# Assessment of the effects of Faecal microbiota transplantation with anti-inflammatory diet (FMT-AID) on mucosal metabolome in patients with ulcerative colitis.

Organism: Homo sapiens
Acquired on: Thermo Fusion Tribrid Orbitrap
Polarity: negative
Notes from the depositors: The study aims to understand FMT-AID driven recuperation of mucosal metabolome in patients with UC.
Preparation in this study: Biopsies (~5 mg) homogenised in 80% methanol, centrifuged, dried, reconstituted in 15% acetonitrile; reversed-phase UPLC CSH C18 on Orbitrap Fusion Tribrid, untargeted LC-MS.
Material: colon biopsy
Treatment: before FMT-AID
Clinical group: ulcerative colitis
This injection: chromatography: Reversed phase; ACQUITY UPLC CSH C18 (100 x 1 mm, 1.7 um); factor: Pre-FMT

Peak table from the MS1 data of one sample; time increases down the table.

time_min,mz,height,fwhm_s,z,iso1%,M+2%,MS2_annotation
0.73,230.0072,7.1e5,9,-,-,-,C4H9NO8P-
0.73,237.9888,6.1e5,7,-,-,-,
0.73,174.0883,5.8e5,7,-,-,-,
0.73,139.9844,4.5e5,7,-,-,-,
0.73,202.0788,3.7e5,12,1,23,-,
0.73,323.0786,3.2e5,9,1,10,-,
0.73,146.0493,2.9e5,7,-,-,-,
0.73,272.0654,2.8e5,7,-,-,-,
0.73,96.9598,2.7e5,7,-,-,-,
0.73,289.1155,2.6e5,7,-,-,-,
0.73,356.1200,2.6e5,7,-,-,-,
0.73,101.0243,2.3e5,14,-,-,-,
0.73,256.0499,2.3e5,7,-,-,-,
0.73,280.0358,2.2e5,5,-,-,-,
0.73,400.0417,2.1e5,7,-,-,-,
0.73,307.1149,2.1e5,7,-,-,-,
0.73,119.0349,2.0e5,9,-,-,-,
0.73,294.0833,1.8e5,9,-,-,-,
0.73,131.0825,1.7e5,11,-,-,-,
0.73,113.0243,1.5e5,11,-,-,-,
0.76,215.0328,6.1e6,7,1,6,32,
0.76,195.0510,2.2e6,9,1,6,-,
0.76,147.0298,1.7e6,18,1,5,-,C5H7O5-
0.76,165.0404,1.7e6,7,1,5,-,C5H9O6-
0.76,129.0192,1.2e6,25,1,5,-,C5H5O4-
0.76,245.0434,8.5e5,7,-,-,-,
0.76,406.0757,5.5e5,18,1,12,-,C11H21NO13P-
0.76,277.0331,4.6e5,7,-,-,-,
0.76,392.0602,2.4e5,9,-,-,-,
0.76,193.0354,2.2e5,11,-,-,-,
0.76,233.0780,2.2e5,9,-,-,-,
0.76,111.0086,1.3e5,16,-,-,-,
0.76,307.0437,1.1e5,7,-,-,-,
0.76,280.1040,1.1e5,7,-,-,-,
0.76,247.0573,1.0e5,7,-,-,-,
0.76,275.0542,9.5e4,7,-,-,-,
0.76,266.0049,9.5e4,7,-,-,-,
0.76,99.0086,8.7e4,21,-,-,-,
0.79,96.9694,5.8e6,9,-,-,-,H2O4P-
0.79,135.0297,4.9e6,7,1,4,-,C4H7O5-
0.79,256.0595,1.7e6,7,1,8,32,
0.79,308.0988,1.5e6,14,1,12,2,
0.79,163.0247,9.8e5,11,1,5,-,C5H7O6-
0.79,267.0723,5.4e5,11,1,9,-,
0.79,203.0674,5.0e5,7,-,-,-,
0.79,445.0532,5.0e5,7,-,-,-,
0.79,377.0857,4.7e5,7,-,-,-,
0.79,185.0222,3.4e5,7,-,-,-,
0.79,316.0440,3.0e5,14,-,-,-,
0.79,439.0859,2.4e5,7,-,-,-,
0.79,153.8685,2.4e5,16,-,-,-,
0.79,103.0035,2.1e5,11,-,-,-,
0.79,333.0594,2.0e5,26,1,10,-,
0.79,260.0889,2.0e5,7,-,-,-,
0.79,301.0444,1.8e5,7,-,-,-,
0.79,155.8655,1.5e5,18,-,-,-,
0.79,161.0091,1.4e5,12,-,-,-,
0.79,266.0883,1.2e5,12,-,-,-,
0.79,185.0568,9.1e4,5,-,-,-,
0.79,183.0066,8.8e4,5,-,-,-,
0.82,197.8080,4.1e6,7,-,-,-,
0.82,195.8110,3.2e6,7,-,-,-,
0.82,199.8050,1.9e6,7,-,-,-,
0.82,368.0593,6.0e5,7,-,-,-,
0.82,318.0597,3.2e5,9,-,-,-,
0.82,233.0069,2.2e5,11,-,-,-,
0.82,201.0349,1.5e5,5,-,-,-,
0.82,205.8397,1.5e5,7,-,-,-,
0.82,207.8368,1.4e5,7,-,-,-,
0.82,466.0362,1.1e5,7,-,-,-,
0.82,149.0454,1.1e5,11,-,-,-,
0.82,160.8420,1.0e5,7,-,-,-,
0.82,344.0755,1.0e5,19,-,-,-,
0.82,162.8390,9.7e4,7,-,-,-,
0.85,171.0429,2.8e6,7,1,5,33,
0.85,191.0198,2.5e6,28,1,7,2,C6H7O7-
0.85,80.9746,1.7e6,12,-,-,-,
0.85,209.0303,1.2e6,19,1,7,-,C6H9O8-
0.85,425.0808,5.0e5,5,1,15,-,
0.85,274.1046,4.4e5,7,-,-,-,C10H16N3O6-
0.85,105.0192,3.4e5,9,-,-,-,
0.85,132.0124,2.0e5,9,-,-,-,
0.85,209.0667,2.0e5,12,-,-,-,
0.85,523.0578,1.8e5,7,-,-,-,
0.85,372.0815,1.8e5,5,-,-,-,
0.85,539.1388,1.5e5,7,-,-,-,
0.85,601.1392,1.4e5,9,-,-,-,
0.85,383.0468,1.3e5,11,-,-,-,
0.88,181.0717,1.7e6,7,1,6,-,
0.88,142.9750,6.7e5,21,-,-,-,
0.88,115.9206,2.0e5,12,-,-,-,
0.88,100.9334,1.9e5,12,-,-,-,
0.88,401.0574,1.7e5,11,1,11,-,
0.88,261.0018,1.7e5,12,-,-,-,
0.88,419.0681,1.3e5,11,-,-,-,
0.88,98.9737,8.8e4,30,-,-,-,
0.91,96.9694,8.0e6,7,-,-,-,H2O4P-
0.91,134.8945,1.9e6,12,-,-,-,
0.91,132.9462,1.7e6,12,-,-,-,
0.91,78.9589,9.6e5,33,-,-,-,
